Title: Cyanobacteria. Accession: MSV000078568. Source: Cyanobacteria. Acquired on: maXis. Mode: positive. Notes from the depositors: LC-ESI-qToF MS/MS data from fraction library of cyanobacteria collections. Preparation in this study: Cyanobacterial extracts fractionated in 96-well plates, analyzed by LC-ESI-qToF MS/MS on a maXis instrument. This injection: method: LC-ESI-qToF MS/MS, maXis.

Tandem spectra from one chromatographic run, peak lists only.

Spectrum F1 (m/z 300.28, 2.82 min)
mass/charge: 121.67; 123.12; 124.13; 124.97; 125.06; 139.93; 140.14; 141.15; 157.95; 171.63; 185.15; 186.12; 197.97; 209.15; 217.97; 220.10; 221.10; 230.92; 230.99; 257.24; 257.27; 258.92; 261.65; 263.74; 264.91; 272.92; 284.13; 300.28
I(rel): 5; 6; 5; 6; 5; 6; 9; 5; 5; 5; 5; 5; 5; 6; 5; 9; 5; 5; 6; 19; 5; 5; 6; 5; 5; 6; 5; 100

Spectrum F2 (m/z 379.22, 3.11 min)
mass/charge: 113.07; 137.13; 182.05; 206.07; 207.10; 231.15; 245.10; 249.11; 259.24; 259.88; 265.15; 272.19; 279.17; 280.17; 290.84; 293.21; 304.92; 304.96; 309.18; 310.26; 328.77; 329.08; 337.27; 341.08; 346.27; 355.08; 379.15; 379.22
I(rel): 2; 2; 2; 4; 2; 2; 2; 2; 2; 2; 7; 2; 11; 2; 2; 2; 3; 2; 2; 2; 3; 2; 2; 2; 3; 2; 2; 100

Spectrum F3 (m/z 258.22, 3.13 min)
mass/charge: 91.06; 101.95; 117.07; 134.06; 146.10; 146.95; 147.10; 152.99; 160.11; 161.12; 172.11; 174.13; 175.13; 181.13; 189.16; 193.09; 196.96; 197.97; 204.99; 216.94; 235.12; 239.41; 243.17; 244.05; 256.21; 256.26; 258.22; 258.28
I(rel): 6; 4; 4; 4; 9; 4; 9; 4; 15; 4; 4; 13; 4; 4; 4; 5; 4; 3; 4; 5; 4; 4; 4; 4; 8; 3; 100; 21

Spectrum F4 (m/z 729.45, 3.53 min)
mass/charge: 214.99; 232.93; 249.15; 382.15; 405.23; 412.89; 512.26; 519.30; 520.30; 521.34; 553.77; 555.36; 565.19; 578.29; 582.24; 593.76; 616.19; 616.22; 616.36; 617.36; 618.36; 653.40; 690.66; 713.30; 724.76; 727.01; 729.44; 729.53
I(rel): 8; 9; 10; 7; 7; 7; 7; 7; 11; 7; 9; 9; 7; 9; 7; 10; 8; 7; 45; 18; 13; 7; 7; 8; 8; 7; 100; 8

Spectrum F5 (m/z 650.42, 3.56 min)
mass/charge: 120.00; 226.97; 324.19; 336.99; 349.21; 358.80; 401.17; 440.31; 453.29; 466.83; 491.32; 502.49; 503.26; 510.84; 512.79; 537.33; 544.94; 550.36; 551.34; 560.08; 560.35; 566.38; 597.26; 650.41; 650.62; 650.72
I(rel): 5; 9; 6; 7; 6; 7; 7; 7; 5; 7; 7; 9; 7; 7; 5; 5; 7; 12; 5; 6; 5; 6; 9; 100; 4; 10

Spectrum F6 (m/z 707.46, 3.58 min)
mass/charge: 166.12; 179.14; 189.13; 224.16; 228.17; 252.16; 325.21; 365.25; 366.25; 444.79; 454.93; 456.31; 457.31; 457.92; 458.31; 479.32; 508.14; 559.76; 566.46; 576.37; 592.35; 594.34; 596.80; 644.74; 678.73; 688.30; 705.44; 707.45
I(rel): 9; 5; 4; 9; 10; 4; 16; 13; 15; 4; 4; 100; 33; 4; 10; 5; 5; 4; 4; 4; 8; 5; 4; 5; 5; 5; 12; 14

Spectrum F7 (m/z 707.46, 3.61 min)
mass/charge: 135.05; 142.08; 184.13; 192.10; 212.13; 213.08; 224.17; 225.83; 228.16; 229.15; 248.15; 253.17; 297.22; 325.21; 326.21; 365.24; 366.25; 438.29; 456.31; 456.38; 457.31; 474.82; 614.68; 644.06; 691.37; 705.45; 707.30; 707.45
I(rel): 4; 3; 8; 3; 3; 4; 9; 4; 14; 6; 4; 5; 5; 3; 3; 28; 6; 4; 100; 3; 37; 4; 4; 4; 4; 5; 5; 13

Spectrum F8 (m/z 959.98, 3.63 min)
mass/charge: 229.08; 261.11; 301.15; 328.33; 345.18; 481.02; 646.82; 671.12; 678.82; 705.73; 709.32; 729.69; 734.36; 811.69; 825.39; 841.30; 842.55; 844.47; 853.69; 870.98; 879.63; 959.97
I(rel): 7; 8; 8; 11; 10; 14; 8; 11; 7; 8; 9; 8; 7; 9; 8; 7; 8; 9; 8; 9; 8; 100

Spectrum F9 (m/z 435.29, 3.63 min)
mass/charge: 217.05; 274.19; 277.15; 281.18; 282.18; 284.87; 294.17; 307.16; 353.13; 356.99; 371.15; 377.22; 392.18; 414.89; 417.22; 432.33; 433.27; 435.14; 435.28; 435.36
I(rel): 5; 8; 6; 20; 5; 6; 8; 5; 5; 7; 5; 5; 9; 6; 6; 7; 9; 5; 100; 6

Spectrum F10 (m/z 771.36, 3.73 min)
mass/charge: 171.12; 180.10; 198.11; 214.14; 259.07; 283.21; 311.19; 312.19; 329.20; 330.07; 330.21; 368.20; 435.28; 441.29; 442.29; 443.15; 443.29; 444.31; 445.15; 499.12; 540.77; 566.11; 571.10; 716.91; 746.86; 753.33; 755.35; 771.37
I(rel): 6; 8; 8; 6; 7; 7; 24; 7; 7; 6; 13; 7; 8; 8; 100; 8; 23; 6; 6; 7; 9; 9; 8; 7; 10; 9; 7; 8

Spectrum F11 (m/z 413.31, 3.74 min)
mass/charge: 119.09; 160.13; 161.14; 209.13; 224.84; 226.18; 227.19; 229.18; 254.18; 268.18; 284.12; 300.86; 333.20; 341.18; 343.09; 355.17; 367.26; 368.26; 373.18; 375.22; 378.51; 396.88; 404.13; 411.17; 413.17
I(rel): 8; 100; 9; 8; 7; 11; 6; 7; 40; 8; 8; 6; 12; 8; 7; 6; 20; 14; 7; 5; 7; 9; 8; 6; 7

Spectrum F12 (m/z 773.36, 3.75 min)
mass/charge: 152.11; 184.07; 188.55; 214.14; 232.16; 283.21; 302.07; 303.07; 303.10; 311.19; 329.21; 332.07; 425.28; 435.27; 437.20; 442.29; 443.29; 445.16; 447.15; 547.72; 634.82; 634.87; 643.37; 647.26; 663.75; 679.19; 755.34; 773.35
I(rel): 8; 10; 8; 9; 8; 25; 15; 9; 8; 14; 10; 9; 15; 9; 8; 100; 31; 11; 8; 10; 11; 9; 10; 9; 8; 8; 9; 13
